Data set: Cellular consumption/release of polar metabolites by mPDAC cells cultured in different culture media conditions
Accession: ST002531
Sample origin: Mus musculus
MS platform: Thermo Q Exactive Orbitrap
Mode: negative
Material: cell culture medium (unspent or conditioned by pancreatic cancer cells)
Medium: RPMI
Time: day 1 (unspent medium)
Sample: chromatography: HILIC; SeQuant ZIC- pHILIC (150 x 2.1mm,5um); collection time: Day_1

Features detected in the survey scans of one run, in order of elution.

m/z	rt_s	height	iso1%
357.104	257	2.8e4	-
104.004	257	2.1e4	-
162.961	258	3.0e4	-
194.047	260	7.7e4	-
143.917	261	7.4e4	-
255.994	261	2.6e4	-
126.954	262	4.5e4	-
424.027	262	2.9e4	-
258.923	263	6.9e4	-
115.034	263	4.0e4	-
137.992	265	2.4e4	-
212.004	266	7.3e4	-
177.042	267	3.0e4	-
233.976	267	2.3e4	-
114.020	267	1.8e4	-
337.901	268	2.9e4	-
136.992	268	2.5e4	-
204.068	269	2.1e5	12
144.050	269	1.8e5	-
137.968	269	1.9e4	-
400.871	272	2.2e4	-
281.110	273	6.8e4	-
115.041	273	4.1e4	-
125.901	273	3.6e4	-
137.942	273	3.0e4	-
194.898	273	1.9e4	-
260.931	273	1.8e4	-
181.102	274	1.5e5	-
277.966	274	5.6e4	-
188.067	274	3.7e4	-
424.059	274	2.7e4	-
298.916	275	7.5e4	-
355.068	275	2.2e4	-
186.042	277	2.4e4	-
865.166	278	2.0e4	-
165.051	278	1.9e4	-
415.981	279	3.4e4	-
179.036	279	2.5e4	-
103.016	279	1.9e4	-
98.025	280	3.4e4	-
